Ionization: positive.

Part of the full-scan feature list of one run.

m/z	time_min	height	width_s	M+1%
514.541	15.87	1.6e1	4	-
628.575	15.88	3.2e1	3	-
589.540	15.88	3.0e1	7	-
702.681	15.88	2.8e1	6	-
494.469	15.88	2.7e1	8	-
537.523	15.88	2.5e1	13	-
616.577	15.89	5.1e1	6	58
562.538	15.89	4.9e1	13	-
577.548	15.89	3.9e1	23	-
112.516	15.89	3.1e1	6	-
527.530	15.89	2.1e1	8	-
667.697	15.89	1.7e1	5	-
526.536	15.90	4.7e1	4	-
672.638	15.90	4.5e1	19	-
735.523	15.90	2.7e1	5	-
712.671	15.90	2.5e1	5	-
129.988	15.90	2.1e1	3	-
442.316	15.90	2.1e1	8	-
453.789	15.90	1.5e1	5	-
112.088	15.90	1.5e1	3	-
170.098	15.90	1.0e1	14	-
306.896	15.90	9.1e0	7	-
658.627	15.91	3.6e1	7	-
556.573	15.91	2.4e1	4	-
520.475	15.91	2.1e1	4	-
486.338	15.91	2.0e1	7	-
511.509	15.91	1.9e1	4	-
186.147	15.91	1.5e1	3	-
546.498	15.91	3.7e1	25	-
520.488	15.91	2.8e1	5	-
583.604	15.91	2.4e1	6	-
101.507	15.91	1.8e1	12	-
114.014	15.91	1.5e1	4	-
529.256	15.91	9.6e0	5	-
630.597	15.92	4.7e1	31	-
704.700	15.92	2.5e1	7	-
730.706	15.92	2.0e1	7	-
732.753	15.92	1.5e1	4	-
756.721	15.92	1.0e1	7	-
928.242	15.92	1.0e1	4	-
676.666	15.93	4.6e1	5	44
526.528	15.93	4.3e1	7	-
621.617	15.93	3.6e1	7	-
635.641	15.93	3.2e1	5	-
471.324	15.93	2.6e1	5	-
572.515	15.93	2.5e1	3	-
226.954	15.93	2.5e1	14	-
518.467	15.93	2.0e1	7	-
506.475	15.93	1.9e1	14	-
157.086	15.93	1.5e1	7	-
740.695	15.93	1.3e1	7	-
664.675	15.94	4.2e1	9	-
619.596	15.94	3.7e1	7	-
698.668	15.94	2.2e1	7	-
726.675	15.94	1.4e1	5	-
468.450	15.94	1.3e1	5	-
708.740	15.94	1.3e1	4	-
102.091	15.94	1.2e1	3	-
115.968	15.94	1.2e1	9	-
588.545	15.95	4.8e1	12	-
596.613	15.95	4.6e1	5	44
633.609	15.95	3.5e1	6	-
688.677	15.95	3.3e1	11	-
691.492	15.95	2.9e1	5	-
442.309	15.95	2.5e1	4	-
515.358	15.95	2.3e1	7	-
681.692	15.95	1.6e1	4	-
707.717	15.95	1.6e1	8	-
531.478	15.95	1.2e1	4	-
170.101	15.95	9.1e0	4	-
524.525	15.96	4.5e1	5	-
605.570	15.96	4.3e1	3	-
635.621	15.96	3.8e1	5	-
146.981	15.96	3.2e1	6	-
670.637	15.96	2.8e1	8	-
102.127	15.96	2.0e1	12	-
690.681	15.97	3.5e1	10	-
647.466	15.97	3.0e1	5	-
677.681	15.97	2.7e1	3	-
523.498	15.97	2.3e1	5	-
471.332	15.97	2.2e1	4	-
693.720	15.97	1.6e1	8	-
587.549	15.97	1.5e1	4	-
105.958	15.97	9.2e0	4	-
574.531	15.97	4.2e1	16	-
565.554	15.97	4.0e1	8	-
579.564	15.97	3.5e1	5	-
243.891	15.97	2.6e1	3	-
589.551	15.97	2.3e1	4	-
398.298	15.97	1.7e1	3	-
500.526	15.97	1.6e1	8	-
485.495	15.97	1.0e1	6	-
632.607	15.98	5.1e1	10	-
614.577	15.98	2.8e1	5	-
406.334	15.98	2.5e1	7	-
611.620	15.98	2.4e1	8	-
716.697	15.98	2.3e1	7	-
165.995	15.98	2.1e1	4	-
639.675	15.98	2.1e1	6	-
598.621	15.98	2.0e1	5	-
543.571	15.98	1.3e1	4	-
674.658	15.99	5.0e1	16	-
678.689	15.99	3.8e1	14	-
617.576	15.99	2.8e1	4	-
223.993	15.99	2.3e1	6	-
530.468	15.99	1.7e1	5	-
391.288	15.99	1.2e1	3	-
715.711	15.99	1.0e1	7	-
170.101	15.99	9.1e0	4	-
519.468	15.99	9.1e0	7	-
569.579	16.00	3.1e1	4	-
686.672	16.00	2.8e1	7	-
158.967	16.00	2.8e1	6	-
383.285	16.00	2.4e1	5	-
730.704	16.00	2.0e1	5	-
669.614	16.00	1.8e1	7	-
355.275	16.00	1.3e1	7	-
658.632	16.01	3.8e1	3	-
628.579	16.01	3.5e1	8	-
603.567	16.01	3.2e1	10	-
512.516	16.01	3.0e1	7	-
508.485	16.01	3.0e1	5	-
663.671	16.01	3.0e1	8	-
215.129	16.01	2.2e1	4	-
498.502	16.01	2.1e1	8	-
129.988	16.01	2.0e1	3	-
729.705	16.01	1.1e1	3	-
676.675	16.02	4.3e1	3	-
570.598	16.02	2.6e1	4	-
718.709	16.02	2.4e1	4	-
273.170	16.02	2.3e1	6	-
103.959	16.02	1.6e1	8	-
726.691	16.02	1.4e1	5	-
586.530	16.02	3.2e1	6	-
541.555	16.02	2.5e1	3	-
744.718	16.02	1.3e1	7	-
742.708	16.02	1.3e1	4	-
600.542	16.03	3.4e1	10	-
586.543	16.03	3.0e1	4	-
563.534	16.03	2.9e1	11	-
689.675	16.03	2.0e1	7	-
691.696	16.03	1.4e1	3	-
472.497	16.03	1.2e1	3	-
638.663	16.04	5.1e1	9	-
482.465	16.04	2.7e1	15	-
673.643	16.04	2.7e1	3	-
656.622	16.04	2.4e1	6	-
511.506	16.04	1.8e1	4	-
142.992	16.04	1.8e1	15	-
506.465	16.04	1.6e1	6	-
621.612	16.05	4.6e1	8	-
593.573	16.05	4.1e1	4	-
520.485	16.05	2.7e1	4	-
182.192	16.05	2.5e1	22	-
492.460	16.05	1.3e1	6	-
157.085	16.05	1.3e1	11	-
588.540	16.06	4.5e1	3	-
581.583	16.06	4.4e1	12	-
112.517	16.06	3.0e1	9	-
526.526	16.06	3.0e1	6	-
306.890	16.06	9.1e0	4	-
652.658	16.07	4.0e1	5	50
534.501	16.07	3.9e1	6	-
614.563	16.07	3.1e1	15	-
512.523	16.07	3.0e1	4	-
661.656	16.07	2.7e1	6	-
598.627	16.07	2.5e1	6	-
657.603	16.07	1.5e1	5	-
149.029	16.07	9.6e0	5	-
115.963	16.07	9.1e0	5	-
638.649	16.08	4.8e1	16	-
624.643	16.08	4.6e1	14	-
595.602	16.08	3.9e1	4	-
567.572	16.08	3.6e1	5	-
928.247	16.08	1.6e1	6	-
522.499	16.08	3.9e1	6	-
623.639	16.08	3.2e1	8	-
637.647	16.08	2.9e1	5	-
720.729	16.08	1.7e1	6	-
547.507	16.08	1.6e1	5	-
607.593	16.09	4.2e1	21	-
658.617	16.09	3.4e1	5	-
539.542	16.09	3.1e1	9	-
626.560	16.09	2.3e1	4	-
518.454	16.09	1.7e1	4	-
927.242	16.09	1.3e1	12	-
524.517	16.10	5.0e1	15	-
413.268	16.10	3.6e1	4	-
665.680	16.10	3.5e1	6	-
688.660	16.10	3.0e1	7	-
551.529	16.10	3.0e1	12	-
136.019	16.10	1.3e1	8	-
504.460	16.10	1.0e1	6	-
616.578	16.11	5.0e1	9	-
605.576	16.11	3.5e1	9	-
633.622	16.11	3.0e1	3	-
647.629	16.11	3.0e1	14	-
603.563	16.11	2.7e1	3	-
626.670	16.11	2.3e1	4	-
732.742	16.11	1.7e1	5	-
500.509	16.11	1.6e1	2	-
553.550	16.12	4.4e1	15	-
581.580	16.12	4.3e1	12	-
631.588	16.12	2.6e1	7	-
611.634	16.12	2.6e1	9	-
532.488	16.12	1.9e1	7	-
685.640	16.12	1.6e1	6	-
712.664	16.12	1.5e1	5	-
441.307	16.13	4.8e1	2	-
560.515	16.13	3.6e1	15	-
623.623	16.13	3.6e1	9	-
539.530	16.13	2.7e1	4	-
670.624	16.13	2.6e1	4	-
730.715	16.13	2.3e1	6	-
547.495	16.13	2.1e1	10	-
521.485	16.13	2.0e1	11	-
728.721	16.13	1.9e1	8	-
217.106	16.13	1.8e1	8	-
655.596	16.13	1.7e1	4	-
674.651	16.13	4.4e1	4	-
619.606	16.13	3.4e1	11	-
245.884	16.13	1.1e1	7	-
450.388	16.13	1.1e1	7	-
616.585	16.14	5.0e1	4	-
510.503	16.14	3.5e1	20	-
600.553	16.14	3.4e1	7	-
338.344	16.14	2.6e1	12	-
708.724	16.14	2.2e1	6	-
689.672	16.14	2.0e1	3	-
603.414	16.14	1.5e1	7	-
591.563	16.15	3.8e1	21	-
605.585	16.15	3.7e1	6	-
642.598	16.15	3.1e1	9	-
129.992	16.15	2.2e1	10	-
185.116	16.15	2.0e1	7	-
573.524	16.15	1.8e1	9	-
513.516	16.15	1.6e1	6	-
705.715	16.15	1.5e1	2	-
559.498	16.15	1.4e1	4	-
638.664	16.16	4.2e1	4	-
574.531	16.16	3.9e1	8	-
569.585	16.16	3.4e1	17	-
158.967	16.16	2.8e1	9	-
229.145	16.16	2.8e1	9	-
696.659	16.16	2.0e1	5	-
570.481	16.16	1.5e1	4	-
362.925	16.16	1.3e1	6	-
571.607	16.16	1.3e1	4	-
105.957	16.16	1.1e1	8	-
498.901	16.16	9.1e0	11	-
540.548	16.17	4.9e1	16	42
427.299	16.17	3.1e1	4	-
546.496	16.17	2.6e1	7	-
698.659	16.17	2.1e1	9	-
544.490	16.17	1.9e1	7	-
674.663	16.18	3.8e1	11	-
672.636	16.18	3.5e1	8	-
533.478	16.18	2.4e1	7	-
509.480	16.18	1.9e1	5	-
484.477	16.18	1.7e1	3	-
406.330	16.18	1.6e1	5	-
579.568	16.18	4.2e1	5	-
553.557	16.18	2.7e1	6	-
601.555	16.18	2.0e1	6	-
515.345	16.18	2.0e1	4	-
598.631	16.18	1.9e1	7	-
355.284	16.18	1.6e1	9	-
509.490	16.18	1.5e1	4	-
624.637	16.19	5.0e1	8	-
630.589	16.19	4.4e1	9	60
593.571	16.19	3.9e1	8	-
551.530	16.19	2.8e1	3	-
558.499	16.19	2.2e1	9	-
640.570	16.19	2.0e1	8	-
492.464	16.19	1.4e1	5	-
749.725	16.19	1.2e1	5	-
752.712	16.19	9.1e0	5	-
124.089	16.19	9.1e0	14	-
579.559	16.20	4.6e1	11	-
628.569	16.20	4.6e1	6	-
644.611	16.20	4.3e1	3	-
522.494	16.20	4.3e1	4	-
690.685	16.20	3.7e1	8	-
534.509	16.20	3.7e1	11	-
614.575	16.20	3.3e1	6	-
717.697	16.20	2.2e1	6	-
136.023	16.20	1.6e1	4	-
507.457	16.20	1.1e1	4	-
595.589	16.21	3.7e1	4	-
567.566	16.21	3.6e1	9	-
603.554	16.21	3.4e1	5	-
112.087	16.21	2.0e1	5	-
505.441	16.21	1.4e1	4	-
337.331	16.22	4.5e1	3	-
565.554	16.22	3.9e1	7	-
567.573	16.22	3.8e1	4	-
642.588	16.22	3.4e1	6	62
654.599	16.22	2.6e1	5	-
506.475	16.22	2.1e1	12	-
602.564	16.23	4.9e1	21	-
635.623	16.23	4.1e1	5	-
146.981	16.23	3.6e1	15	-
158.963	16.23	3.1e1	7	-
584.604	16.23	3.1e1	12	-
223.996	16.23	1.8e1	4	-
310.316	16.23	1.7e1	4	-
658.627	16.24	3.9e1	10	-
565.545	16.24	3.9e1	16	-
441.309	16.24	3.7e1	3	-
686.652	16.24	3.5e1	4	-
661.636	16.24	2.3e1	9	-
383.285	16.24	2.1e1	5	-
705.712	16.24	1.7e1	4	-
541.549	16.24	1.6e1	5	-
469.926	16.24	1.2e1	6	-
630.597	16.25	4.8e1	10	-
650.668	16.25	4.6e1	6	-
607.597	16.25	4.2e1	15	-
638.659	16.25	4.1e1	5	-
140.995	16.25	2.1e1	5	-
667.681	16.25	2.1e1	4	-
430.910	16.25	1.9e1	6	-
383.274	16.25	1.6e1	7	-
529.365	16.25	1.6e1	8	-
184.985	16.26	3.9e1	5	-
615.561	16.26	2.9e1	19	-
665.672	16.26	2.4e1	4	-
732.732	16.26	2.1e1	10	-
186.983	16.26	1.6e1	3	-
605.582	16.27	3.5e1	3	-
229.141	16.27	3.1e1	13	-
702.687	16.27	2.7e1	8	-
677.669	16.27	2.4e1	6	-
511.505	16.27	1.6e1	7	-
731.717	16.27	1.5e1	4	-
567.355	16.27	1.2e1	5	-
585.620	16.27	1.0e1	4	-
536.516	16.28	4.5e1	10	-
524.524	16.28	3.9e1	13	-
141.983	16.28	2.3e1	6	-
601.541	16.28	2.2e1	22	-
515.374	16.28	2.0e1	6	-
694.715	16.28	1.9e1	4	-
655.603	16.28	1.6e1	7	-
359.239	16.28	1.4e1	5	-
401.937	16.28	1.3e1	7	-
595.595	16.29	3.9e1	8	-
265.963	16.29	3.6e1	18	-
522.493	16.29	3.4e1	2	-
645.598	16.29	2.6e1	4	-
727.695	16.29	1.1e1	7	-
391.288	16.29	1.1e1	12	-
660.633	16.30	4.3e1	13	-
581.573	16.30	3.9e1	3	-
520.486	16.30	2.5e1	5	-
598.624	16.30	1.7e1	3	-
257.140	16.30	1.2e1	4	-
664.663	16.30	4.3e1	3	-
688.662	16.30	3.6e1	4	-
574.540	16.30	3.4e1	9	-
603.565	16.30	2.9e1	7	-
112.091	16.30	1.5e1	2	-
551.528	16.31	3.1e1	4	-
215.130	16.31	3.0e1	6	-
598.534	16.31	2.0e1	4	-
304.976	16.31	1.8e1	4	-
698.668	16.31	1.8e1	4	-
770.753	16.31	1.3e1	7	-
621.613	16.32	4.5e1	4	-
588.545	16.32	3.8e1	9	-
184.989	16.32	3.1e1	13	-
338.340	16.32	2.4e1	19	-
511.498	16.32	1.8e1	5	-
492.442	16.32	1.4e1	4	-
562.525	16.33	5.0e1	10	-
591.554	16.33	3.9e1	5	-
555.567	16.33	2.6e1	13	-
587.520	16.33	2.5e1	3	-
528.543	16.33	2.3e1	6	-
182.964	16.33	2.2e1	9	-
584.508	16.33	1.7e1	5	-
494.477	16.33	1.4e1	5	-
507.468	16.33	1.2e1	9	-
574.526	16.34	4.0e1	9	-
672.650	16.34	3.5e1	7	-
706.722	16.34	3.1e1	6	-
535.501	16.34	1.9e1	5	-
821.531	16.34	1.3e1	3	-
136.021	16.34	1.3e1	16	-
185.112	16.34	9.1e0	7	-
548.516	16.35	4.2e1	19	-
586.534	16.35	2.9e1	10	-
509.495	16.35	1.3e1	5	-
644.602	16.35	4.4e1	8	-
524.513	16.35	4.3e1	19	-
666.685	16.35	3.7e1	8	-
129.989	16.35	2.9e1	17	-
561.513	16.35	2.5e1	8	-
621.439	16.35	2.2e1	5	-
541.553	16.35	1.9e1	3	-
